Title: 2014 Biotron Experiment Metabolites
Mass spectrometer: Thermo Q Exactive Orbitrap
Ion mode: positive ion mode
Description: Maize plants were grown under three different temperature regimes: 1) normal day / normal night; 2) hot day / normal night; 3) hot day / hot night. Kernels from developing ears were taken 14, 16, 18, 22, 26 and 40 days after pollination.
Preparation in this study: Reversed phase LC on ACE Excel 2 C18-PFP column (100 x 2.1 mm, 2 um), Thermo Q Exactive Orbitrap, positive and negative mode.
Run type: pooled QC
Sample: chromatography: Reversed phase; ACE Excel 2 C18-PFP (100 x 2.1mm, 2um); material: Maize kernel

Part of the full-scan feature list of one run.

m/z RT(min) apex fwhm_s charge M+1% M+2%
81.5212 11.92 2.4e6 1 - - -
101.0718 11.92 7.7e6 8 - - -
110.0208 11.94 5.3e6 58 - - -
102.0345 11.95 2.2e7 7 - - -
81.5212 11.95 2.5e6 2 - - -
101.0718 12.02 7.6e6 6 - - -
81.5212 12.03 2.4e6 3 - - -
81.5212 12.07 2.4e6 2 - - -
90.5266 12.10 1.7e6 7 - - -
338.2674 12.10 9.7e5 4 1 21 3
81.5212 12.11 2.3e6 2 - - -
83.0612 12.16 3.0e7 16 1 0 -
101.0718 12.16 8.0e6 10 - - -
81.5211 12.16 2.2e6 1 - - -
102.0345 12.19 1.9e7 3 - - -
83.0612 12.19 1.9e7 2 - - -
81.5212 12.22 2.1e6 4 - - -
102.0344 12.25 1.8e7 6 - - -
81.5212 12.26 2.0e6 5 - - -
101.0718 12.33 8.3e6 6 - - -
81.5212 12.33 1.9e6 4 - - -
102.0344 12.34 1.8e7 2 - - -
83.0612 12.35 2.3e7 17 1 0 -
102.0344 12.39 1.8e7 3 1 0 -
102.0344 12.42 1.6e7 12 - - -
81.5212 12.49 1.8e6 8 - - -
129.1279 12.50 8.5e5 4 1 10 -
83.0612 12.51 2.2e7 2 - - -
83.0612 12.55 2.2e7 1 - - -
354.2851 12.56 1.9e6 4 1 19 3
101.0718 12.57 8.7e6 14 - - -
101.0717 12.59 8.8e6 2 - - -
102.0344 12.62 1.4e7 2 - - -
101.0717 12.65 9.3e6 3 - - -
102.0344 12.66 1.4e7 2 - - -
81.5211 12.66 1.5e6 2 - - -
90.5266 12.66 1.2e6 15 - - -
101.0717 12.68 9.4e6 2 - - -
81.5211 12.68 1.4e6 10 - - -
362.3267 12.68 7.9e5 6 1 20 3
200.2013 12.69 1.3e7 6 1 13 1
83.0612 12.70 2.6e7 13 - - -
102.0344 12.70 1.3e7 2 - - -
199.1695 12.71 9.0e5 4 1 13 -
102.0343 12.75 1.3e7 2 - - -
102.0344 12.79 1.2e7 7 - - -
83.0611 12.83 2.7e7 7 - - -
101.0717 12.85 9.6e6 11 - - -
219.1955 12.87 1.4e6 4 1 12 -
81.5211 12.87 1.2e6 2 - - -
295.1906 12.88 1.3e6 4 1 17 -
236.2222 12.88 1.1e6 4 - - -
81.5211 12.89 1.1e6 5 - - -
102.0343 12.90 1.1e7 3 - - -
90.5266 12.90 8.8e5 4 - - -
101.0717 12.91 9.6e6 3 - - -
74.0609 12.91 2.3e6 255 - - -
110.0206 12.94 3.3e6 85 - - -
90.5266 12.96 8.6e5 19 - - -
102.0344 12.96 1.1e7 5 - - -
81.5211 12.98 1.0e6 2 - - -
83.0611 12.99 2.7e7 11 - - -
81.5211 13.00 9.8e5 2 - - -
101.0717 13.03 9.8e6 8 - - -
81.5211 13.04 9.7e5 1 - - -
102.0344 13.06 9.8e6 3 - - -
101.0717 13.06 9.6e6 2 - - -
81.5210 13.06 9.6e5 1 - - -
102.0343 13.09 9.3e6 2 - - -
81.5211 13.09 9.1e5 2 - - -
81.5211 13.12 8.8e5 6 - - -
83.0611 13.14 2.6e7 5 - - -
102.0344 13.14 9.2e6 20 - - -
101.0716 13.14 9.8e6 4 - - -
101.0716 13.21 9.8e6 4 - - -
81.5211 13.24 8.1e5 3 - - -
335.1000 13.25 1.0e6 17 1 15 3
81.5211 13.26 7.0e5 3 - - -
81.5211 13.31 6.8e5 1 - - -
83.0612 13.35 2.9e7 13 - - -
111.0208 13.39 8.7e5 45 - - -
101.0716 13.40 9.9e6 9 - - -
102.0344 13.49 6.3e6 10 - - -
83.0612 13.52 3.0e7 13 - - -
195.1017 13.52 2.2e6 4 1 10 -
101.0715 13.53 1.0e7 10 - - -
102.0344 13.62 5.4e6 6 - - -
83.0612 13.74 3.3e7 11 - - -
105.0430 13.74 3.8e6 2 - - -
421.2332 13.74 8.1e5 4 1 18 -
399.2503 13.75 1.9e6 4 1 21 3
296.2588 13.86 2.0e6 5 1 20 2
318.2406 13.86 1.9e6 5 1 18 2
83.0612 13.87 3.5e7 3 - - -
101.0715 13.88 1.1e7 36 - - -
83.0612 13.90 3.5e7 1 - - -
105.0429 13.90 3.8e6 6 - - -
105.0429 13.95 3.8e6 2 - - -
296.2589 14.02 1.3e6 6 1 21 2
83.0612 14.09 3.6e7 14 - - -
